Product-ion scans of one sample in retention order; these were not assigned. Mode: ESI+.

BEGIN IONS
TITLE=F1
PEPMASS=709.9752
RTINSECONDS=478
89.0603 30
128.9550 12
133.0876 44
144.0785 17
155.1043 14
165.0959 12
177.0949 70
177.1158 35
184.0766 100
185.0787 20
241.1255 11
277.2251 13
299.2686 19
313.2914 15
325.2221 13
326.2147 15
403.2878 14
655.3920 14
668.4192 15
668.9268 13
669.4370 13
691.4532 11
699.4292 13
END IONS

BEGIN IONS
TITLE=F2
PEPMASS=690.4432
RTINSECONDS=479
89.0633 3
131.0738 1
133.0885 6
144.0811 1
177.1186 2
184.0808 2
239.1126 1
283.1406 1
403.2965 2
437.2468 1
690.4393 100
END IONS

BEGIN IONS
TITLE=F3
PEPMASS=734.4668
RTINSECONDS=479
162.0252 13
165.0942 40
166.0964 6
179.0517 54
233.0652 20
291.0725 4
308.0970 100
309.1018 11
310.0914 4
690.4413 10
690.9398 6
691.4418 4
734.4648 48
END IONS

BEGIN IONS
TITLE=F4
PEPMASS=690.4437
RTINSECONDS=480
89.0618 3
133.0885 2
144.0821 2
166.1022 1
177.1159 4
184.0784 2
239.1147 2
550.5720 1
554.3574 2
567.3412 1
690.4445 100
END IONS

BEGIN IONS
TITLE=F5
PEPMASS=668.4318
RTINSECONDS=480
89.0626 3
133.0908 3
170.1006 1
177.1188 1
221.1440 1
239.1171 1
554.3457 2
611.3741 1
655.4020 1
665.4084 1
668.4291 100
END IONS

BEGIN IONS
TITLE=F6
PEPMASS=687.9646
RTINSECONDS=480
89.0620 57
133.0899 100
646.4127 51
END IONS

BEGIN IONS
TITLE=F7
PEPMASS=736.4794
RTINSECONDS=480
162.0262 15
165.0956 52
166.0974 8
179.0533 72
180.0561 4
233.0660 21
291.0724 6
308.1004 100
309.1020 13
734.4688 12
734.9769 9
END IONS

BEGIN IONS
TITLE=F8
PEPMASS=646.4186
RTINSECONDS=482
89.0642 2
133.0893 5
144.0797 1
164.1561 1
523.3148 1
613.3663 1
643.3912 1
643.9144 2
644.0303 1
644.4056 1
644.4394 1
646.4171 100
END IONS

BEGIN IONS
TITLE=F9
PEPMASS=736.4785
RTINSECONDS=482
87.0441 5
162.0273 22
165.0959 49
166.1012 8
179.0522 51
181.0527 8
233.0707 8
308.1000 100
309.1013 8
433.2450 17
434.2453 5
734.4775 16
734.9667 8
END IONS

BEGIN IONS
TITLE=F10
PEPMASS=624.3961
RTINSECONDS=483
540.0152 11
558.0278 4
622.0409 100
624.3962 10
END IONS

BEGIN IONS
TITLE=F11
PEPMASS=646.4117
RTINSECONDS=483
602.8930 3
643.9006 3
646.4074 100
END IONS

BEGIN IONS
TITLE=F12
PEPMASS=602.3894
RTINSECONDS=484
89.0623 4
133.0869 1
164.0092 1
213.0939 2
241.1250 1
599.3715 2
599.8743 2
602.3823 100
END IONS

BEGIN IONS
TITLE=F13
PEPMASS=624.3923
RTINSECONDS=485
477.9937 4
540.0118 11
622.0350 100
END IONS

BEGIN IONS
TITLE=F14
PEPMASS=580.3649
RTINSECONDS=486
87.0464 2
128.9562 2
164.0106 2
177.1152 3
210.2503 2
580.3650 100
END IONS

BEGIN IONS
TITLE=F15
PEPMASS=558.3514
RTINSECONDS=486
89.0600 3
124.9381 5
128.9549 2
133.0889 2
185.9916 6
196.8682 2
556.3581 6
558.3494 100
END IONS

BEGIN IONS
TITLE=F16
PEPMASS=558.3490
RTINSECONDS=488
124.9368 10
133.0878 4
142.9500 4
185.9904 12
287.1522 4
556.3535 11
558.3504 100
END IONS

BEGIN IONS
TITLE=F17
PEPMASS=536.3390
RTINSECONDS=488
120.9668 17
164.0092 25
311.2238 5
536.3366 100
END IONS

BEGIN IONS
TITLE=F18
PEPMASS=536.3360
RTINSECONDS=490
120.9661 49
128.9550 15
164.0104 100
282.2836 29
497.2973 14
534.3741 15
536.3366 78
END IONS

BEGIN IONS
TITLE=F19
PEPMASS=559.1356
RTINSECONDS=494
80.9481 4
124.9353 4
128.9530 5
185.9916 8
207.0329 5
209.0331 4
223.0659 6
224.0637 4
225.0610 14
226.0612 4
267.0015 7
267.9979 4
268.9960 7
281.0493 4
282.0539 8
283.0507 9
287.0088 5
288.0193 4
300.0643 6
301.0627 8
301.2120 19
355.0730 7
356.0754 12
357.0710 26
358.0690 9
373.1079 5
557.3687 4
559.1357 100
END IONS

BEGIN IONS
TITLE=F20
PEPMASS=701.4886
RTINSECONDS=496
184.0743 34
185.0795 2
309.2807 1
310.2846 2
701.4881 100
END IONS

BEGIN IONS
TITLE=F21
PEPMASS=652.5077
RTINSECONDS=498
133.0847 4
278.2549 4
309.2820 100
310.2841 29
END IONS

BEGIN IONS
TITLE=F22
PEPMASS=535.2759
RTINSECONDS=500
121.0661 3
133.0868 3
267.0038 2
282.2807 3
285.0125 2
355.0747 3
419.1931 2
433.2298 2
435.2590 9
447.2226 6
448.2299 3
506.2256 3
507.2802 11
508.2890 6
533.3817 3
535.2746 100
END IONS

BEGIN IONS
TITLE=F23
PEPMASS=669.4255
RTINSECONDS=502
277.2184 4
327.2299 4
669.4230 100
END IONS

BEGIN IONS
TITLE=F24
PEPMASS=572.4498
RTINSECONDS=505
141.0709 100
142.0743 12
569.4086 10
570.4138 7
572.4471 7
END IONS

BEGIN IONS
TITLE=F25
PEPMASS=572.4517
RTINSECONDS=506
95.0859 4
141.0709 100
142.0737 17
569.4111 7
570.4116 4
572.4519 11
END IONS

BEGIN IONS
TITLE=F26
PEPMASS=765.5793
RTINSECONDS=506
309.2615 8
337.2554 11
339.2747 7
355.2675 45
356.2722 12
357.2834 100
358.2862 26
373.2780 10
729.5551 15
730.5555 9
END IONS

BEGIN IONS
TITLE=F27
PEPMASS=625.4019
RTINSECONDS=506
477.9940 5
540.0135 12
622.0363 100
623.0392 27
625.3984 5
END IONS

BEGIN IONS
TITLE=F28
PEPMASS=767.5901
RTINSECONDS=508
215.1820 5
309.2575 10
337.2568 7
355.2696 30
356.2675 5
357.2833 100
358.2862 20
373.2787 9
374.2809 4
729.5551 11
730.5583 7
END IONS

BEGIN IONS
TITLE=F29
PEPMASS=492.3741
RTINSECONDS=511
133.0885 4
292.1909 61
293.1951 7
381.1931 5
421.3332 21
422.3357 5
492.3736 100
END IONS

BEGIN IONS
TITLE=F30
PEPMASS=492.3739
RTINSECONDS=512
112.0377 5
128.9548 4
221.1560 4
292.1919 58
293.1953 16
421.3369 16
492.3729 100
END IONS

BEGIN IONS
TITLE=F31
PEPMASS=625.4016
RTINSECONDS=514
477.9975 5
540.0148 12
622.0383 100
623.0405 25
625.4014 6
END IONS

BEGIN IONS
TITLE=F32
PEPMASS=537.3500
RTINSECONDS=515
128.9524 5
184.8920 5
282.2874 10
537.3502 100
END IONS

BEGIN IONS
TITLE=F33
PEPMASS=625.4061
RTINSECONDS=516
477.9963 6
540.0156 12
622.0388 100
623.0431 24
625.4012 8
END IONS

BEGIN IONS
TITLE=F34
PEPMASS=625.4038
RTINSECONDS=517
477.9962 4
540.0151 12
622.0391 100
623.0417 23
625.4017 7
END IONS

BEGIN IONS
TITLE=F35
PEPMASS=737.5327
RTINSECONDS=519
306.2854 6
308.2988 5
313.2798 1
433.2421 6
734.5798 2
734.9722 2
737.5297 100
END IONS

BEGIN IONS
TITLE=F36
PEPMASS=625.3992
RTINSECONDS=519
477.9975 5
540.0152 11
622.0402 100
623.0425 24
625.4043 5
END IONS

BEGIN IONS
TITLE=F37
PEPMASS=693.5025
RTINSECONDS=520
226.2582 3
233.1970 2
268.2802 3
292.3109 2
314.1760 2
522.5249 2
690.4379 3
691.4474 3
693.5040 100
END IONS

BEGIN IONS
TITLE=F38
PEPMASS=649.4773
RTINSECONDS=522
226.2578 8
268.2794 5
269.2818 1
277.2220 1
646.4103 8
646.9155 5
647.4100 4
647.5325 1
649.4773 100
END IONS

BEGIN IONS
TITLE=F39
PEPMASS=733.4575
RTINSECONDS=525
131.0739 2
133.0876 4
177.1174 2
184.0771 7
193.1290 3
226.2603 3
233.1933 6
264.2759 4
278.2306 3
306.2973 4
313.2802 3
355.2198 4
433.2420 5
704.4434 3
730.9764 3
733.4584 100
END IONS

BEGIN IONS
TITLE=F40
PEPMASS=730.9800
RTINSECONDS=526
121.0688 42
133.0873 28
146.9894 31
184.0784 100
233.1941 56
264.2697 43
277.2230 26
306.2951 78
357.2932 37
414.3014 33
727.4761 44
730.9832 37
END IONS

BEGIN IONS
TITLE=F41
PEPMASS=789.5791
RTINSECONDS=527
87.0455 1
117.0921 1
357.2858 2
358.2870 1
359.2938 1
397.2825 3
398.2820 1
415.2891 3
416.2997 1
787.5543 1
789.5804 100
END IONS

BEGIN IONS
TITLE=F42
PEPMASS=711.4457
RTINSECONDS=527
121.0689 2
133.0888 2
149.1037 2
165.0948 2
175.1023 2
233.1976 4
277.2256 2
306.2866 9
313.2825 3
333.2020 1
377.2364 1
407.2017 2
493.3251 1
597.4323 2
674.9075 1
692.5700 2
708.4980 2
708.9779 2
709.1648 2
709.4836 3
711.4445 100
END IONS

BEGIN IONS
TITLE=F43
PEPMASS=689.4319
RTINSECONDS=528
121.0649 1
149.0974 1
165.0939 1
209.1204 1
226.2556 2
233.1951 3
234.2000 1
268.2779 1
277.2231 2
289.1729 1
311.6916 1
333.2122 1
333.7078 1
355.2148 2
357.2883 1
363.1923 1
377.2297 1
377.7284 1
407.2191 1
451.2360 1
633.1630 1
635.1533 1
668.5715 1
669.5794 1
686.4669 2
686.9601 2
687.4548 1
689.4303 100
END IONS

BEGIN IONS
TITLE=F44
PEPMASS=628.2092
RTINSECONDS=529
73.0477 11
147.0696 6
149.0482 9
207.0363 15
223.0678 55
224.0692 10
225.0490 14
267.0066 35
268.0019 8
281.0578 38
282.0581 9
285.0164 29
286.0138 7
297.0871 7
299.0690 33
300.0686 10
341.0260 23
342.0294 6
355.0780 100
356.0770 40
357.0767 23
359.0374 21
371.1108 24
372.1093 8
373.0991 6
429.1003 8
625.4057 61
626.4103 25
END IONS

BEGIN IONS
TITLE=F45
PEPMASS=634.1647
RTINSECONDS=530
135.1209 3
207.0356 5
223.0703 5
224.0688 7
225.0519 5
269.0049 4
281.0649 5
282.0581 3
283.0535 4
285.0155 3
287.0093 4
300.0725 3
301.0622 5
329.2535 8
356.0763 6
357.0751 16
358.0763 13
359.0802 6
373.1060 5
630.8807 11
631.3959 5
634.1653 100
END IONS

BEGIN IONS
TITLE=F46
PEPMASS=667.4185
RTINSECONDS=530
121.0725 1
133.0897 2
149.0954 1
233.1954 5
277.2241 2
355.2184 2
407.2127 1
451.2445 1
523.4990 1
523.5377 1
524.5167 6
525.5145 2
664.4485 1
664.9406 1
665.4424 1
667.4194 100
END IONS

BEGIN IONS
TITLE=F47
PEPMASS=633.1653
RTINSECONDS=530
121.0667 5
147.0790 4
223.0686 12
224.0695 6
225.0699 5
233.1938 5
268.9981 8
277.2224 6
281.0562 6
283.0600 6
284.0572 5
285.0149 5
287.0152 6
289.1861 4
299.0664 6
301.0679 5
342.0323 5
355.0815 14
356.0793 6
357.0768 14
358.0739 4
373.1026 4
431.0970 4
538.5312 4
630.3824 18
630.8804 17
631.3839 5
633.1638 100
END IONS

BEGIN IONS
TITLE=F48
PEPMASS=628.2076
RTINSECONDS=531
73.0484 4
147.0669 5
149.0468 5
207.0363 11
223.0691 30
224.0681 9
225.0514 9
267.0044 18
281.0577 21
282.0534 4
285.0143 16
286.0125 5
299.0706 21
300.0765 5
341.0234 13
342.0287 5
355.0788 64
356.0811 20
357.0762 9
359.0345 7
360.0399 6
371.1109 11
373.1051 4
429.0990 7
445.1326 5
624.8993 5
625.4078 100
626.4075 40
END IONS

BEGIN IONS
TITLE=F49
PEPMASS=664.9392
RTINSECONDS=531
184.8924 16
209.1266 16
233.1916 11
234.2005 17
240.2738 12
277.2268 14
282.2974 25
355.2223 13
522.5054 71
523.4987 31
524.5158 100
525.5151 13
623.3932 17
END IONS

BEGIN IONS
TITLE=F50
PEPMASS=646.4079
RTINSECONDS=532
87.0456 3
89.0609 4
149.1017 4
184.8951 5
233.1954 14
242.8536 2
277.2242 4
311.1902 6
452.2369 3
553.2809 2
589.8455 4
615.3973 4
643.4318 3
643.5024 3
644.4785 3
646.4083 100
END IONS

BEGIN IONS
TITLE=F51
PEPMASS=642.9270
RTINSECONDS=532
115.0786 30
121.0683 36
165.0943 43
184.8937 30
233.1931 100
234.2016 38
271.1637 31
277.2278 39
310.8431 35
311.1895 59
333.2004 34
363.1783 26
407.2222 25
640.4260 42
END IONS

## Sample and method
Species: Homo sapiens
Acquired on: maXis
Preparation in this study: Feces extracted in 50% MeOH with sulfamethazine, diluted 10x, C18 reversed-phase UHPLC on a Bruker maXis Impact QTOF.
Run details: extract: 50% methanol; material: feces; clinical group: HIV infection with opioid and methamphetamine addiction; treatment: with buffer; method: C18 RP-UHPLC, Bruker maXis Impact
Study: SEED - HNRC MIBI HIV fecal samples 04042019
